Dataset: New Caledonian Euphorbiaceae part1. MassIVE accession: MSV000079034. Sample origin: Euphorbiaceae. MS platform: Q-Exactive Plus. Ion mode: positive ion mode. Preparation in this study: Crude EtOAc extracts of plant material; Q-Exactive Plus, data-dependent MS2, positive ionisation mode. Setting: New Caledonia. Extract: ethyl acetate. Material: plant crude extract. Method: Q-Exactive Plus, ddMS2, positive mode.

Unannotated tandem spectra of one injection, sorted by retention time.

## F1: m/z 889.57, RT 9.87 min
m/z|Abund
503.2435|545
504.2476|834
531.2387|517
532.2419|999
549.2477|668
550.2530|975
560.2368|610
592.2631|634
609.2690|496
610.2730|852

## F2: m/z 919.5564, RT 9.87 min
m/z|Abund
475.2127|379
535.2336|505
547.2335|547
548.2411|272
549.2506|699
579.2634|244
581.2385|260
607.2550|609
608.2625|999
609.2656|276

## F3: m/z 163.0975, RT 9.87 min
m/z|Abund
54.0345|876
80.0374|83
81.0451|609
95.0607|130
113.9637|63
121.0640|88
122.0714|999
136.0868|677
140.0814|65
163.0977|938

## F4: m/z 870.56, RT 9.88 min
m/z|Abund
459.2172|165
460.2239|72
461.2323|34
492.2517|42
519.2386|86
531.2393|62
532.2458|45
533.2546|999
592.2677|348
593.2755|942

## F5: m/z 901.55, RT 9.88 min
m/z|Abund
491.2000|494
501.2295|470
519.2423|873
529.2232|530
535.2394|536
563.2280|778
565.2451|999
591.2629|582
595.2560|546
623.2493|902

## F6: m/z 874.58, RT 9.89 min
m/z|Abund
460.2214|125
461.2261|136
533.2542|288
534.2575|865
535.2607|860
536.2639|194
593.2728|401
594.2775|999
595.2812|964
596.2844|263

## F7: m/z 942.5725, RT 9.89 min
m/z|Abund
459.2174|643
475.2108|492
519.2432|676
531.2393|967
533.2578|779
547.2336|601
579.2219|661
591.2618|413
592.2681|999
608.2628|852

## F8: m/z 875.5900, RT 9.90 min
m/z|Abund
461.2256|138
533.2557|136
534.2582|531
535.2613|838
536.2642|587
593.2722|167
594.2774|584
595.2814|999
596.2848|724
597.2911|140

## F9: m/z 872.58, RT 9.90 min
m/z|Abund
459.2181|105
460.2232|112
461.2311|58
533.2551|909
534.2579|524
535.2618|69
592.2680|267
593.2754|999
594.2790|553
595.2824|64

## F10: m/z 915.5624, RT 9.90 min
m/z|Abund
531.2396|999
532.2438|305
549.2501|724
550.2540|169
577.2451|652
591.2603|632
592.2659|240
608.2630|237
609.2704|556
637.2661|249

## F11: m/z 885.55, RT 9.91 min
m/z|Abund
475.2094|208
501.2302|166
503.2456|694
531.2401|175
547.2343|999
548.2397|243
549.2503|448
579.2628|207
607.2555|406
608.2627|260

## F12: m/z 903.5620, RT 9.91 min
m/z|Abund
459.2188|515
519.2409|999
531.2392|878
533.2593|615
537.2534|591
547.2346|532
565.2454|976
592.2700|885
597.2722|634
625.2665|647

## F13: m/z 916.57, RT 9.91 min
m/z|Abund
531.2396|999
532.2438|558
549.2497|809
550.2537|441
577.2453|698
578.2481|415
591.2602|635
592.2648|458
609.2701|667
610.2744|327

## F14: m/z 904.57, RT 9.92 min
m/z|Abund
519.2405|980
520.2440|741
531.2399|997
532.2451|580
533.2578|751
537.2524|754
565.2438|772
592.2694|999
597.2720|605
625.2649|653

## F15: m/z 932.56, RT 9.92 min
m/z|Abund
503.2482|495
537.2527|522
538.2566|367
547.2351|999
548.2385|625
565.2462|558
575.2283|344
593.2407|349
607.2549|524
625.2672|381

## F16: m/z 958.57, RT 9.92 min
m/z|Abund
475.2131|439
519.2457|449
535.2376|624
547.2351|837
549.2544|681
563.2286|460
565.2454|586
593.2396|517
607.2560|731
608.2635|999

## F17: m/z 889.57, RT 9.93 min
m/z|Abund
503.2440|513
504.2485|770
531.2395|558
532.2426|949
549.2484|670
550.2533|999
551.2584|472
560.2369|594
592.2640|631
610.2740|807

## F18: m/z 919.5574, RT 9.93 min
m/z|Abund
475.2124|303
519.2433|228
535.2349|436
547.2346|562
548.2407|295
549.2513|773
581.2377|241
607.2562|628
608.2630|999
609.2686|291

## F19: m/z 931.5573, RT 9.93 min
m/z|Abund
503.2461|453
537.2511|442
547.2343|999
548.2389|316
565.2454|446
575.2289|312
593.2388|326
597.2718|327
607.2550|508
625.2651|346

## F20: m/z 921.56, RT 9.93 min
m/z|Abund
476.2168|354
535.2327|330
536.2366|394
548.2381|566
549.2490|575
550.2545|638
607.2539|301
608.2610|968
609.2655|999
610.2683|293

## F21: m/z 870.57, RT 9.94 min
m/z|Abund
459.2178|174
460.2242|76
461.2326|33
492.2527|44
519.2390|94
531.2399|71
532.2459|53
533.2552|999
592.2683|363
593.2761|933

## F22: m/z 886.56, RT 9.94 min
m/z|Abund
475.2119|313
503.2448|851
515.2448|314
521.2599|386
531.2396|935
548.2408|305
549.2499|999
559.2341|558
591.2603|610
609.2707|855

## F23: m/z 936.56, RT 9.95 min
m/z|Abund
491.2047|440
492.2126|422
493.2205|322
503.2495|361
519.2413|521
551.2304|491
552.2327|389
565.2454|999
566.2484|546
623.2508|368

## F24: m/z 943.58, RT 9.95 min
m/z|Abund
459.2181|745
460.2236|602
519.2444|861
531.2397|975
532.2458|592
533.2573|947
547.2350|596
579.2216|614
592.2680|999
608.2626|851

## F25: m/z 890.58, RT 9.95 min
m/z|Abund
504.2477|866
505.2516|676
532.2425|932
533.2460|862
550.2527|961
551.2570|999
560.2368|572
593.2665|619
610.2735|745
611.2771|883

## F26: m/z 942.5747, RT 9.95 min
m/z|Abund
459.2182|673
519.2430|751
531.2401|951
533.2585|725
535.2354|455
547.2344|507
579.2214|569
591.2628|463
592.2685|999
608.2621|809

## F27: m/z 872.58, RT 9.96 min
m/z|Abund
459.2171|110
460.2228|97
461.2303|58
533.2551|896
534.2581|489
535.2626|61
592.2682|261
593.2755|999
594.2791|517
595.2816|76

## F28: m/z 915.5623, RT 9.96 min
m/z|Abund
531.2396|806
532.2430|235
549.2501|999
550.2533|240
577.2448|882
591.2603|505
592.2649|215
608.2628|351
609.2706|713
637.2654|309

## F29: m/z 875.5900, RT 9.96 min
m/z|Abund
461.2260|138
533.2549|156
534.2581|529
535.2613|865
536.2641|576
593.2733|164
594.2776|601
595.2814|999
596.2845|739
597.2888|157

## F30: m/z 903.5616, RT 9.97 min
m/z|Abund
519.2410|335
531.2407|252
533.2586|238
537.2534|235
565.2454|999
566.2487|334
592.2691|272
593.2408|220
597.2719|234
625.2659|742

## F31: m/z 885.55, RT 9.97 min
m/z|Abund
475.2101|221
501.2299|184
503.2458|609
535.2291|149
547.2343|999
548.2398|252
549.2501|413
579.2635|177
607.2552|389
608.2624|308

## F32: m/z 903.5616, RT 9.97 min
m/z|Abund
519.2418|201
520.2465|184
531.2402|217
533.2589|182
565.2458|999
566.2488|606
592.2681|213
593.2498|187
625.2654|736
626.2690|420

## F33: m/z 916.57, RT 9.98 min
m/z|Abund
531.2398|744
532.2433|455
549.2502|999
550.2535|500
577.2451|839
578.2480|523
591.2602|461
592.2646|311
609.2701|807
610.2742|399

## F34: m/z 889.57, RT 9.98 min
m/z|Abund
503.2442|489
504.2483|734
531.2398|523
532.2426|882
549.2487|635
550.2534|999
551.2582|453
560.2374|576
592.2638|572
610.2740|847

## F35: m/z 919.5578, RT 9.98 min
m/z|Abund
475.2136|322
535.2349|409
547.2350|457
548.2406|238
549.2512|649
579.2630|260
581.2395|269
607.2559|633
608.2628|999
609.2668|232

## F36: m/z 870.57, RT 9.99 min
m/z|Abund
459.2179|160
460.2245|72
461.2327|33
492.2528|41
519.2391|86
531.2399|58
532.2460|43
533.2552|999
592.2684|360
593.2762|975

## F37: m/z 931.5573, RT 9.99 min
m/z|Abund
503.2477|376
519.2430|276
537.2516|454
547.2346|999
548.2371|295
565.2447|453
575.2286|365
593.2393|317
607.2555|555
625.2657|294

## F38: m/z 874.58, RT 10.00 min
m/z|Abund
460.2232|130
461.2275|143
533.2561|320
534.2595|849
535.2626|866
536.2656|202
593.2749|415
594.2796|980
595.2834|999
596.2861|254

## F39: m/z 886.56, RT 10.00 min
m/z|Abund
475.2126|308
503.2464|806
515.2463|313
521.2610|368
531.2409|901
548.2425|303
549.2515|999
559.2357|551
591.2620|641
609.2723|879

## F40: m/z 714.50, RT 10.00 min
m/z|Abund
165.0914|106
166.0948|36
204.0661|79
205.0694|30
216.0661|999
217.0694|457
218.0714|61
284.1287|36
285.1320|30

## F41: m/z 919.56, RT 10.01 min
m/z|Abund
475.2127|317
535.2356|404
536.2396|250
547.2360|452
548.2404|403
549.2521|612
550.2561|285
607.2578|459
608.2633|999
609.2679|521

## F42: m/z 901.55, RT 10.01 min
m/z|Abund
491.2034|97
519.2438|114
563.2307|999
564.2340|250
565.2466|137
579.2671|69
595.2578|84
622.2438|130
623.2513|537
624.2564|143

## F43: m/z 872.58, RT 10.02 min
m/z|Abund
459.2191|117
460.2236|105
461.2299|59
533.2558|924
534.2588|524
535.2611|74
592.2688|257
593.2762|999
594.2800|578
595.2834|83

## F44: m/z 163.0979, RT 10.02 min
m/z|Abund
54.0346|854
80.0375|81
81.0453|596
95.0608|96
113.9640|82
121.0638|68
122.0716|999
135.1043|66
136.0871|527
163.0980|922

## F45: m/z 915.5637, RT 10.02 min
m/z|Abund
531.2402|526
549.2509|999
550.2539|222
577.2460|883
578.2488|220
591.2610|345
608.2640|345
609.2712|786
610.2752|167
637.2656|317

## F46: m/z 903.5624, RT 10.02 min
m/z|Abund
519.2424|161
531.2414|169
537.2543|157
563.2303|379
564.2332|647
565.2447|999
566.2494|285
623.2486|216
624.2556|434
625.2654|705

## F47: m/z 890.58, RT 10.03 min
m/z|Abund
504.2484|718
505.2527|641
532.2431|860
533.2469|883
550.2535|999
551.2585|956
561.2408|554
593.2672|602
610.2748|767
611.2781|944

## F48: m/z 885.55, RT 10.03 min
m/z|Abund
475.2093|164
501.2315|153
503.2468|541
533.2628|141
547.2352|999
548.2408|232
549.2512|408
579.2636|176
607.2566|367
608.2637|270

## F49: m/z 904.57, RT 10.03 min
m/z|Abund
519.2445|131
531.2427|131
563.2286|138
564.2332|402
565.2430|999
566.2484|465
592.2703|138
624.2538|272
625.2642|625
626.2693|330

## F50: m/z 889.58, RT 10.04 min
m/z|Abund
503.2452|407
504.2489|632
532.2433|781
549.2495|616
550.2541|999
551.2586|455
560.2377|467
592.2644|519
609.2703|421
610.2747|806

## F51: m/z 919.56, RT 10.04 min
m/z|Abund
475.2145|379
535.2346|478
547.2349|584
548.2424|313
549.2518|584
579.2637|282
581.2363|330
607.2562|804
608.2628|999
609.2687|279

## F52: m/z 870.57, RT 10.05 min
m/z|Abund
459.2183|157
460.2250|63
461.2327|31
492.2527|41
519.2396|71
531.2402|47
532.2465|43
533.2556|993
592.2689|348
593.2766|999

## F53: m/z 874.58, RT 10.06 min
m/z|Abund
460.2225|137
461.2274|141
533.2559|293
534.2590|867
535.2622|898
536.2653|196
593.2746|392
594.2793|995
595.2830|999
596.2855|231

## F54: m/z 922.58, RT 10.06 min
m/z|Abund
473.2346|336
515.2449|458
531.2407|446
533.2554|320
559.2364|341
825.5323|451
826.5359|604
843.5434|753
844.5462|999
854.5316|452

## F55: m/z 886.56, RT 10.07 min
m/z|Abund
475.2133|237
503.2459|549
521.2610|254
531.2405|649
548.2417|225
549.2511|999
559.2351|380
591.2614|452
608.2640|217
609.2719|845

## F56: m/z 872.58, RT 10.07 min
m/z|Abund
459.2177|116
460.2227|105
461.2307|51
533.2549|920
534.2577|528
535.2617|71
592.2680|261
593.2752|999
594.2788|564
595.2814|81

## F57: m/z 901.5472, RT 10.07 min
m/z|Abund
489.1912|65
490.1970|39
491.2065|46
519.2412|38
563.2289|999
564.2320|254
579.2618|63
622.2420|129
623.2493|442
624.2528|115

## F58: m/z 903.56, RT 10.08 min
m/z|Abund
491.2025|128
547.2327|124
563.2264|480
564.2300|850
565.2410|999
566.2462|240
623.2460|245
624.2513|484
625.2611|613
626.2645|138

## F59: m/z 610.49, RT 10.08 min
m/z|Abund
57.0704|36
111.0438|128
135.1164|42
163.1111|51
165.0904|999
166.0937|100
181.1215|138
203.1057|59
205.1216|32
217.1216|68

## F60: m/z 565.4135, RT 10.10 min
m/z|Abund
164.0831|443
165.0909|727
175.0752|634
176.0830|763
203.1064|999
204.1136|355
217.1221|561
281.1042|557
300.1225|780
428.3652|526
